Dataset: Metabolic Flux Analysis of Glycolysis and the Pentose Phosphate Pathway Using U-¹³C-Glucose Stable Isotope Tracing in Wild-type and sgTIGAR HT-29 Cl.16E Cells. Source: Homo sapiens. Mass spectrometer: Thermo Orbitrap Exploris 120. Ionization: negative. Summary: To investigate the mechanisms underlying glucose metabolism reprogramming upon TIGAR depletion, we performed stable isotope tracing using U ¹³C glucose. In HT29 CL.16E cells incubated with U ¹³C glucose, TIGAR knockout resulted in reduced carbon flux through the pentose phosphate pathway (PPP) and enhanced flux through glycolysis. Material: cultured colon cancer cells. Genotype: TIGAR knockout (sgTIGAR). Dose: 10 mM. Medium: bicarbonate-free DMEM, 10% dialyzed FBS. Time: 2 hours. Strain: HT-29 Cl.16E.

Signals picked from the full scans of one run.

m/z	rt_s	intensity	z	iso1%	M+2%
179.0561	273	3.6e5	-	-	-
139.0434	273	2.4e5	-	-	-
248.0534	273	2.1e5	-	-	-
72.0091	273	1.8e5	-	-	-
239.0398	273	1.8e6	1	7	-
211.0013	273	1.6e6	1	6	-
251.0633	273	1.1e6	-	-	-
200.0678	273	2.8e5	-	-	-
152.9958	273	2.7e5	-	-	-
416.1451	273	2.0e5	-	-	-
652.0913	273	1.8e5	-	-	-
167.0438	273	1.8e6	1	8	-
170.0435	273	5.8e5	-	-	-
487.1781	273	5.0e5	1	19	-
256.0915	273	5.0e5	-	-	-
363.1021	273	4.7e5	-	-	-
231.0369	273	3.3e5	-	-	-
136.0517	273	2.9e5	-	-	-
295.1024	273	2.8e5	-	-	-
369.1222	273	2.7e5	-	-	-
488.0851	273	2.7e5	-	-	-
257.0756	273	2.2e5	-	-	-
570.0882	273	2.0e5	-	-	-
246.0133	273	2.0e5	-	-	-
303.0810	273	1.9e5	-	-	-
110.0724	273	1.9e5	-	-	-
592.0700	273	1.7e5	-	-	-
128.0546	274	1.3e6	-	-	-
212.0289	274	6.7e5	-	-	-
499.2184	274	5.6e5	-	-	-
91.0505	274	4.7e5	-	-	-
168.9894	274	3.6e5	-	-	-
428.0638	274	3.0e5	-	-	-
293.0044	274	2.9e5	-	-	-
406.0820	274	2.6e5	-	-	-
413.0942	274	2.5e5	-	-	-
269.0878	274	2.2e5	-	-	-
324.0789	274	1.9e5	-	-	-
738.1390	274	1.8e5	-	-	-
249.0469	274	6.2e5	-	-	-
574.1330	274	2.0e5	-	-	-
101.0720	274	1.0e6	-	-	-
203.0205	274	5.4e5	-	-	-
93.0458	274	3.6e5	-	-	-
667.1521	274	3.4e5	-	-	-
417.0980	274	3.4e5	-	-	-
158.9391	274	2.7e5	-	-	-
205.0175	274	2.6e5	-	-	-
379.0523	274	2.0e5	-	-	-
477.1190	275	8.8e5	1	19	-
112.0517	275	6.0e5	-	-	-
585.1492	275	3.1e5	-	-	-
146.0590	275	1.1e6	-	-	-
817.2662	275	6.7e5	1	38	-
317.1264	275	4.1e5	-	-	-
899.2692	275	3.5e5	1	53	-
82.0298	275	3.3e5	-	-	-
753.1999	275	2.6e5	-	-	-
98.0247	275	2.4e5	-	-	-
99.0564	275	2.3e5	-	-	-
981.2720	275	1.9e5	-	-	-
318.1298	275	1.7e5	-	-	-
563.1671	275	1.5e6	1	21	9
395.1160	275	1.3e6	1	19	6
649.2151	275	1.1e6	1	29	12
84.0455	275	9.1e5	-	-	-
314.1102	275	8.7e5	-	-	-
731.2182	275	8.1e5	1	37	15
125.0357	275	7.1e5	-	-	-
148.0719	275	5.2e5	-	-	-
727.1734	275	4.9e5	-	-	-
335.0950	275	4.5e5	-	-	-
985.3162	275	2.9e5	-	-	-
203.0866	275	1.3e6	-	-	-
645.1702	275	8.7e5	1	26	11
309.0681	275	6.4e5	-	-	-
149.0752	275	5.2e5	-	-	-
329.0870	275	4.9e5	-	-	-
813.2213	275	4.4e5	-	-	-
281.2486	275	1.8e5	-	-	-
539.1226	275	1.7e5	-	-	-
581.1042	276	3.5e5	-	-	-
503.1459	276	2.7e5	-	-	-
559.1221	276	6.9e5	1	18	-
499.1012	276	3.9e5	-	-	-
895.2238	276	2.8e5	-	-	-
357.0768	276	2.0e5	-	-	-
391.0710	276	6.5e5	1	12	-
809.1763	276	2.8e5	-	-	-
749.1548	276	1.8e5	-	-	-
891.1780	276	1.7e5	-	-	-
641.1253	276	4.6e5	-	-	-
723.1283	276	3.3e5	1	24	-
663.1071	276	2.7e5	-	-	-
747.0896	276	2.2e5	-	-	-
331.0500	277	4.9e5	1	12	-
473.0741	277	4.5e5	-	-	-
555.0771	277	4.2e5	1	20	-
659.0624	277	1.9e5	-	-	-
577.0592	277	3.6e5	1	18	-
